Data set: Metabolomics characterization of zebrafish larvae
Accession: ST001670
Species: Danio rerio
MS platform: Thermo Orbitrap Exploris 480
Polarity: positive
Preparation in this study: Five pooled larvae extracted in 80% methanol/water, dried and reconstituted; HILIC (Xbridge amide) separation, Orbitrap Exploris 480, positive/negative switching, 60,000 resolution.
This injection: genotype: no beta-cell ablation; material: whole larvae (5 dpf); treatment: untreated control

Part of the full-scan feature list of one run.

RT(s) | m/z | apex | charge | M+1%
372 | 223.054 | 8.8e5 | - | -
373 | 314.181 | 2.6e6 | 1 | 13
373 | 358.207 | 1.1e6 | 1 | 15
373 | 231.084 | 9.1e5 | - | -
373 | 319.137 | 9.1e5 | 1 | 10
373 | 297.155 | 8.7e5 | 1 | 12
374 | 200.049 | 5.9e6 | 1 | 7
374 | 345.079 | 1.4e6 | - | -
374 | 270.155 | 1.3e6 | 1 | 9
374 | 209.102 | 1.2e6 | 1 | 8
374 | 332.331 | 1.0e6 | 1 | 20
374 | 253.128 | 1.0e6 | 1 | 10
374 | 134.027 | 9.1e5 | - | -
374 | 348.104 | 2.7e7 | 1 | 13
375 | 288.101 | 3.8e7 | 1 | 11
376 | 357.177 | 6.1e6 | 1 | 16
376 | 217.118 | 1.2e6 | 1 | 13
376 | 399.337 | 8.7e5 | 1 | 33
376 | 268.129 | 1.8e6 | 1 | 12
376 | 407.119 | 1.6e6 | 1 | 17
376 | 169.075 | 1.5e6 | - | -
377 | 351.337 | 8.2e5 | 1 | 21
378 | 402.130 | 8.8e6 | 1 | 20
378 | 217.155 | 1.5e6 | 1 | 11
378 | 353.353 | 1.3e6 | 1 | 25
379 | 327.337 | 1.9e6 | 1 | 20
380 | 212.118 | 4.0e7 | 1 | 14
380 | 274.176 | 1.6e6 | 1 | 15
381 | 204.044 | 3.2e6 | 1 | 6
381 | 130.159 | 1.4e6 | 1 | 10
381 | 111.055 | 1.2e6 | - | -
382 | 254.088 | 3.9e6 | 1 | 10
382 | 81.045 | 1.6e6 | - | -
382 | 208.108 | 6.3e6 | 1 | 10
382 | 246.206 | 1.2e6 | 1 | 14
382 | 247.094 | 8.4e5 | 1 | 12
384 | 228.113 | 4.5e7 | 1 | 14
384 | 298.166 | 2.0e6 | 1 | 17
384 | 262.119 | 1.2e6 | 1 | 15
384 | 226.098 | 8.9e5 | - | -
386 | 155.154 | 3.5e7 | 1 | 10
386 | 230.129 | 1.5e6 | 1 | 14
386 | 233.150 | 1.1e6 | 1 | 10
386 | 203.139 | 2.0e6 | 1 | 11
388 | 246.170 | 9.5e6 | 1 | 13
389 | 266.139 | 3.2e6 | 1 | 15
389 | 81.045 | 1.4e6 | - | -
389 | 111.055 | 1.2e6 | - | -
389 | 137.046 | 1.1e6 | 1 | 7
389 | 296.087 | 8.6e5 | 1 | 4
390 | 301.112 | 7.2e6 | 1 | 16
390 | 283.101 | 1.7e6 | 1 | 22
390 | 274.105 | 9.7e5 | 1 | 7
390 | 211.069 | 9.1e5 | 1 | 9
390 | 299.096 | 9.0e5 | 1 | 13
391 | 284.122 | 3.0e7 | 1 | 17
391 | 200.049 | 1.3e6 | 1 | 10
391 | 146.051 | 9.0e5 | - | -
393 | 288.101 | 2.1e6 | 1 | 11
393 | 627.187 | 1.4e6 | 1 | 26
393 | 81.045 | 1.3e6 | - | -
394 | 303.106 | 1.4e6 | 1 | 10
395 | 152.057 | 3.4e7 | 1 | 6
395 | 389.128 | 1.4e7 | 1 | 21
395 | 174.039 | 5.0e6 | 1 | 6
395 | 270.106 | 4.3e6 | 1 | 15
395 | 190.013 | 1.3e6 | 1 | 6
395 | 325.088 | 1.3e6 | 1 | 11
396 | 504.171 | 1.7e6 | 1 | 23
397 | 212.103 | 3.5e6 | 1 | 10
397 | 180.052 | 2.0e6 | 1 | 7
399 | 159.092 | 3.6e6 | - | -
399 | 282.156 | 9.5e5 | 1 | 13
400 | 205.097 | 2.7e7 | 1 | 12
400 | 120.081 | 1.6e6 | - | -
400 | 81.045 | 1.3e6 | - | -
400 | 228.080 | 9.6e5 | 1 | 10
401 | 188.071 | 1.7e7 | 1 | 11
401 | 138.055 | 9.8e6 | 1 | 8
401 | 260.075 | 8.1e6 | - | -
401 | 196.108 | 1.2e6 | 1 | 9
401 | 442.183 | 1.2e6 | 1 | 21
401 | 238.093 | 2.7e7 | 1 | 9
403 | 232.154 | 6.6e6 | 1 | 12
403 | 276.049 | 1.9e6 | 1 | 10
403 | 166.086 | 8.1e7 | 1 | 10
403 | 120.081 | 5.4e6 | 1 | 8
404 | 182.067 | 2.3e6 | 1 | 6
405 | 132.102 | 5.0e7 | - | -
405 | 303.112 | 5.8e6 | 1 | 11
406 | 244.093 | 1.3e6 | 1 | 11
406 | 229.155 | 1.2e6 | 1 | 13
406 | 256.090 | 1.1e6 | 1 | 13
406 | 256.114 | 9.1e5 | - | -
407 | 319.107 | 1.2e6 | 1 | 13
407 | 297.102 | 1.0e6 | 1 | 12
408 | 132.102 | 6.8e7 | 1 | 0
408 | 86.096 | 1.0e7 | 1 | 5
408 | 133.105 | 4.3e6 | 1 | 2
408 | 270.120 | 1.2e6 | 1 | 10
412 | 87.044 | 2.9e6 | 1 | 5
412 | 383.139 | 1.9e6 | 1 | 17
412 | 146.118 | 3.6e7 | 1 | 8
413 | 258.109 | 1.7e6 | 1 | 12
413 | 202.180 | 1.7e6 | 1 | 10
413 | 133.061 | 8.2e5 | - | -
414 | 152.057 | 2.7e6 | 1 | 5
414 | 289.116 | 2.7e6 | 1 | 5
414 | 284.099 | 2.4e6 | 1 | 16
415 | 86.096 | 9.1e6 | - | -
415 | 212.103 | 5.7e6 | 1 | 9
415 | 285.145 | 3.4e6 | 1 | 15
416 | 335.132 | 9.5e5 | - | -
416 | 188.054 | 9.2e5 | 1 | 8
416 | 166.072 | 1.0e7 | 1 | 7
416 | 100.112 | 2.2e6 | - | -
417 | 218.139 | 9.1e6 | 1 | 12
418 | 236.043 | 1.0e6 | 1 | 9
418 | 160.097 | 1.0e6 | - | -
418 | 164.057 | 9.2e5 | 1 | 9
418 | 198.087 | 3.7e8 | 1 | 9
418 | 156.077 | 4.6e6 | 1 | 6
418 | 220.069 | 4.5e6 | 1 | 8
418 | 199.085 | 4.1e6 | - | -
418 | 236.078 | 2.1e6 | - | -
418 | 180.077 | 2.0e6 | 1 | 11
418 | 152.082 | 1.6e6 | 1 | 9
418 | 110.071 | 1.5e6 | 1 | 5
419 | 262.091 | 2.4e6 | 1 | 9
420 | 118.086 | 9.1e7 | - | -
420 | 240.109 | 2.4e7 | 1 | 9
420 | 315.167 | 6.3e6 | 1 | 14
420 | 254.089 | 4.6e6 | 1 | 9
420 | 238.094 | 1.9e6 | 1 | 11
420 | 104.053 | 1.4e6 | - | -
421 | 150.058 | 2.3e7 | 1 | 6
422 | 133.032 | 2.1e6 | 1 | 7
422 | 235.165 | 9.5e7 | 1 | 11
422 | 257.147 | 2.8e6 | 1 | 12
423 | 118.086 | 2.2e8 | 1 | 0
423 | 119.090 | 1.2e7 | 1 | 2
423 | 352.244 | 2.7e6 | 1 | 18
423 | 140.068 | 1.6e6 | - | -
424 | 156.042 | 1.1e6 | - | -
424 | 212.092 | 1.3e7 | 1 | 11
424 | 195.065 | 1.6e6 | 1 | 12
425 | 176.139 | 2.8e6 | 1 | 8
426 | 136.076 | 2.6e6 | - | -
426 | 144.102 | 9.9e5 | 1 | 12
428 | 182.081 | 1.9e8 | 1 | 10
428 | 165.055 | 2.6e7 | 1 | 9
428 | 179.005 | 6.8e6 | 1 | 5
428 | 123.044 | 1.3e6 | 1 | 10
428 | 198.097 | 1.3e6 | - | -
428 | 119.049 | 9.1e5 | - | -
428 | 307.096 | 3.2e6 | 1 | 13
428 | 147.044 | 3.0e6 | 1 | 10
428 | 148.097 | 9.2e5 | - | -
428 | 262.165 | 9.2e5 | 1 | 12
429 | 557.126 | 9.0e5 | 1 | 18
430 | 126.022 | 2.7e7 | 1 | 2
430 | 239.106 | 8.7e6 | - | -
430 | 251.037 | 2.6e6 | 1 | 5
430 | 160.097 | 1.4e6 | 1 | 8
430 | 796.172 | 1.1e6 | - | -
430 | 143.048 | 9.4e5 | - | -
431 | 204.123 | 5.1e7 | 1 | 9
431 | 72.081 | 5.9e6 | 1 | 4
431 | 77.091 | 4.1e6 | - | -
431 | 243.101 | 1.0e6 | - | -
432 | 124.100 | 2.3e7 | - | -
432 | 123.097 | 1.6e6 | - | -
432 | 77.091 | 3.2e6 | - | -
433 | 116.071 | 3.4e7 | - | -
433 | 177.062 | 9.0e6 | 1 | 5
433 | 104.071 | 6.0e6 | 1 | 4
433 | 365.133 | 3.6e6 | - | -
433 | 160.133 | 1.9e6 | 1 | 9
433 | 70.065 | 8.4e5 | - | -
434 | 261.145 | 1.9e6 | 1 | 11
434 | 441.234 | 1.9e6 | 1 | 22
434 | 81.045 | 1.0e6 | - | -
435 | 116.071 | 6.1e7 | 1 | 0
435 | 348.070 | 7.3e6 | 1 | 10
435 | 122.084 | 4.5e6 | - | -
435 | 396.147 | 4.4e6 | - | -
435 | 117.074 | 3.3e6 | 1 | 7
435 | 363.089 | 3.1e6 | - | -
435 | 70.065 | 1.5e6 | 1 | 8
435 | 395.143 | 9.5e5 | - | -
436 | 608.089 | 4.7e6 | 1 | 20
436 | 229.155 | 1.8e6 | 1 | 12
436 | 248.149 | 1.4e6 | 1 | 11
436 | 204.087 | 1.3e6 | 1 | 9
437 | 454.238 | 1.1e6 | - | -
437 | 205.101 | 2.1e6 | 1 | 9
437 | 336.068 | 1.3e6 | - | -
437 | 290.135 | 1.2e6 | 1 | 12
438 | 247.129 | 1.6e6 | 1 | 16
438 | 304.163 | 1.3e6 | - | -
439 | 321.116 | 6.1e7 | 1 | 1
439 | 148.060 | 5.3e7 | 1 | 8
439 | 308.091 | 1.6e7 | 1 | 10
439 | 320.112 | 1.0e7 | - | -
439 | 241.155 | 2.4e6 | 1 | 14
439 | 319.109 | 2.2e6 | - | -
439 | 84.044 | 2.2e6 | - | -
439 | 532.152 | 4.5e6 | 1 | 6
439 | 404.145 | 3.9e6 | 1 | 19
439 | 519.127 | 1.3e6 | 1 | 15
440 | 154.074 | 9.8e7 | 1 | 0
440 | 148.060 | 7.5e7 | 1 | 6
440 | 130.050 | 6.9e6 | 1 | 7
440 | 136.064 | 6.4e6 | - | -
440 | 107.065 | 2.3e6 | - | -
441 | 153.071 | 8.5e6 | - | -
441 | 89.055 | 2.6e6 | - | -
441 | 365.110 | 1.9e6 | - | -
441 | 359.096 | 1.8e6 | 1 | 10
441 | 152.068 | 1.4e6 | - | -
441 | 634.115 | 3.5e6 | 1 | 14
441 | 102.055 | 2.4e6 | 1 | 7
441 | 132.077 | 2.3e6 | - | -
442 | 423.079 | 2.4e7 | 1 | 10
442 | 84.044 | 3.1e6 | 1 | 4
443 | 212.043 | 2.1e8 | 1 | 4
443 | 515.186 | 2.6e7 | 1 | 6
443 | 322.077 | 6.9e6 | 1 | 12
443 | 428.037 | 6.5e6 | 1 | 12
443 | 726.221 | 3.7e6 | 1 | 9
443 | 213.040 | 2.5e6 | - | -
443 | 513.179 | 1.2e6 | - | -
443 | 639.073 | 1.0e6 | 1 | 26
443 | 405.010 | 1.0e6 | 1 | 18
443 | 195.017 | 8.6e5 | - | -
443 | 304.150 | 3.5e8 | 1 | 0
443 | 303.146 | 6.3e7 | - | -
443 | 302.143 | 1.3e7 | - | -
443 | 514.182 | 5.3e6 | - | -
443 | 301.140 | 2.9e6 | - | -
443 | 326.132 | 1.6e6 | - | -
443 | 286.139 | 1.4e6 | - | -
443 | 268.128 | 1.3e6 | - | -
443 | 200.120 | 1.1e6 | - | -
444 | 607.292 | 3.5e6 | - | -
444 | 606.289 | 1.6e6 | - | -
445 | 114.066 | 1.6e6 | - | -
445 | 90.055 | 6.5e6 | - | -
445 | 162.076 | 2.9e6 | 1 | 5
445 | 229.118 | 1.7e6 | - | -
445 | 233.113 | 1.4e6 | 1 | 10
446 | 134.045 | 6.7e6 | 1 | 4
446 | 192.097 | 1.4e6 | - | -
446 | 110.027 | 1.2e6 | 1 | 8
446 | 336.080 | 1.1e6 | - | -
446 | 811.145 | 8.6e5 | 1 | 9
446 | 285.085 | 8.5e5 | - | -
446 | 289.144 | 8.2e5 | - | -
447 | 257.141 | 2.0e7 | - | -
447 | 692.166 | 6.4e6 | - | -
447 | 664.117 | 5.8e6 | 1 | 23
447 | 303.155 | 4.5e6 | - | -
447 | 269.073 | 4.5e6 | - | -
447 | 256.137 | 3.4e6 | - | -
447 | 691.164 | 2.9e6 | - | -
447 | 259.129 | 1.7e6 | 1 | 23
447 | 259.156 | 1.5e6 | - | -
447 | 256.082 | 1.3e6 | 1 | 13
447 | 772.132 | 9.4e5 | - | -
447 | 245.113 | 9.3e5 | - | -
447 | 690.161 | 8.5e5 | - | -
447 | 235.092 | 8.5e5 | - | -
447 | 508.003 | 2.5e7 | 1 | 12
447 | 523.022 | 2.3e6 | - | -
447 | 243.026 | 1.2e6 | - | -
447 | 219.098 | 1.2e6 | 1 | 13
448 | 204.134 | 1.7e7 | 1 | 8
448 | 110.027 | 3.8e6 | 1 | 3
448 | 219.134 | 1.8e6 | 1 | 9
448 | 161.092 | 1.8e6 | 1 | 7
448 | 242.122 | 1.4e6 | - | -
448 | 261.037 | 1.0e6 | 1 | 8
449 | 203.139 | 2.6e6 | - | -
449 | 215.139 | 1.3e6 | 1 | 11
449 | 225.016 | 1.0e6 | 1 | 9
449 | 529.971 | 9.8e5 | 1 | 25
449 | 146.081 | 9.1e5 | - | -
449 | 277.097 | 3.3e6 | 1 | 9
449 | 362.156 | 2.3e6 | 1 | 15
449 | 132.066 | 1.2e6 | 1 | 8
450 | 613.159 | 1.0e7 | 1 | 25
450 | 639.209 | 6.9e6 | - | -
450 | 626.184 | 3.0e6 | 1 | 14
450 | 638.206 | 2.6e6 | - | -
450 | 205.082 | 1.9e6 | 1 | 9
450 | 165.051 | 1.3e6 | 1 | 13
450 | 307.083 | 8.2e5 | 2 | 30
451 | 90.055 | 1.1e7 | 1 | 3
451 | 273.048 | 1.4e6 | 1 | 6
451 | 94.062 | 1.2e7 | - | -
451 | 277.139 | 1.7e6 | 1 | 10
451 | 155.081 | 1.2e6 | 1 | 8
451 | 181.028 | 9.7e5 | 1 | 9
452 | 132.077 | 8.3e7 | 1 | 4
452 | 484.976 | 1.9e6 | 1 | 14
452 | 888.224 | 1.3e6 | - | -
452 | 502.003 | 9.9e5 | 1 | 13
452 | 133.074 | 8.6e5 | 1 | 6
452 | 888.378 | 8.4e5 | - | -
453 | 263.146 | 5.9e6 | 1 | 8
453 | 169.106 | 5.3e6 | - | -
453 | 888.147 | 1.5e6 | - | -
453 | 887.993 | 1.4e6 | - | -
453 | 888.301 | 1.3e6 | - | -
453 | 888.070 | 1.7e6 | - | -
453 | 887.916 | 1.2e6 | - | -
454 | 162.112 | 7.5e7 | 1 | 7
454 | 175.108 | 7.2e6 | 1 | 9
455 | 483.992 | 1.4e6 | 1 | 10
455 | 289.139 | 1.9e7 | 1 | 13
455 | 104.071 | 2.0e6 | - | -
455 | 118.061 | 1.3e6 | 1 | 6
457 | 245.113 | 7.7e7 | 1 | 11
457 | 142.026 | 5.3e6 | 1 | 2
457 | 523.998 | 1.5e6 | 1 | 11
458 | 120.066 | 6.9e6 | 1 | 4
458 | 87.044 | 3.0e6 | 1 | 4
459 | 104.071 | 2.2e7 | 1 | 4
459 | 76.039 | 4.4e6 | 1 | 2
459 | 229.155 | 3.1e6 | 1 | 13
459 | 86.060 | 2.8e6 | 1 | 4
459 | 258.110 | 7.4e7 | 1 | 9
459 | 147.076 | 1.9e7 | - | -
459 | 125.076 | 8.4e5 | - | -
460 | 184.125 | 9.1e6 | - | -
460 | 190.144 | 5.4e6 | 1 | 9
460 | 182.110 | 3.0e6 | - | -
460 | 166.053 | 1.6e6 | 1 | 7
460 | 183.122 | 1.1e6 | - | -
460 | 84.044 | 1.1e6 | - | -
461 | 334.118 | 1.9e6 | 1 | 13
461 | 76.039 | 1.7e6 | - | -
462 | 130.050 | 1.9e7 | 1 | 5
462 | 154.087 | 7.7e6 | - | -
462 | 136.064 | 1.2e6 | - | -
462 | 427.095 | 8.7e5 | 1 | 17
463 | 147.076 | 8.1e7 | 1 | 6
463 | 184.073 | 7.1e7 | 1 | 5
463 | 241.155 | 2.9e6 | 1 | 12
463 | 84.044 | 2.2e6 | 1 | 5
463 | 101.071 | 8.7e5 | 1 | 6
464 | 216.063 | 3.8e6 | 1 | 7
464 | 367.139 | 3.0e6 | 1 | 11
464 | 206.055 | 9.4e5 | 1 | 7
465 | 146.118 | 1.2e7 | 1 | 7
466 | 257.154 | 1.5e6 | - | -
466 | 446.138 | 1.2e6 | 1 | 27
466 | 84.045 | 1.0e6 | - | -
467 | 106.050 | 1.4e7 | 1 | 3
468 | 160.133 | 1.4e7 | 1 | 9
468 | 133.061 | 7.1e6 | 1 | 4
468 | 176.103 | 2.9e6 | 1 | 7
468 | 261.108 | 1.5e6 | 1 | 13
468 | 278.112 | 1.4e6 | - | -
468 | 159.076 | 9.2e5 | 1 | 7
468 | 168.077 | 9.6e5 | 1 | 9
470 | 147.022 | 2.4e6 | 1 | 5
473 | 110.071 | 8.7e5 | - | -
473 | 88.076 | 8.5e5 | 1 | 5
474 | 360.150 | 9.6e5 | 1 | 14
475 | 229.118 | 1.3e6 | 1 | 12
477 | 156.077 | 3.5e7 | 1 | 7
477 | 110.071 | 1.4e6 | 1 | 5
479 | 372.190 | 1.1e6 | - | -
479 | 111.055 | 9.7e5 | 1 | 6
479 | 276.155 | 1.1e6 | 1 | 11
480 | 98.071 | 1.3e6 | - | -
480 | 124.087 | 8.3e5 | - | -
482 | 262.140 | 1.6e6 | 1 | 12
482 | 288.203 | 1.4e6 | 1 | 12
482 | 290.146 | 9.4e5 | 1 | 12
486 | 98.071 | 1.6e6 | - | -
488 | 104.107 | 3.6e7 | 1 | 5
492 | 247.111 | 4.3e6 | - | -
493 | 223.075 | 3.4e6 | 1 | 7
494 | 200.120 | 7.3e6 | - | -
494 | 199.117 | 8.6e5 | - | -
495 | 98.071 | 1.6e6 | - | -
498 | 124.087 | 8.3e5 | - | -
505 | 118.086 | 2.0e6 | 1 | 5
505 | 198.087 | 1.2e6 | - | -
505 | 212.043 | 1.2e6 | 1 | 5
505 | 304.150 | 1.0e6 | - | -
508 | 120.102 | 4.5e6 | - | -
514 | 244.214 | 5.8e6 | - | -
514 | 243.211 | 1.2e6 | - | -
518 | 122.081 | 1.4e6 | 1 | 4
519 | 120.102 | 1.1e6 | - | -
523 | 139.132 | 1.1e7 | - | -
523 | 138.129 | 1.3e6 | - | -
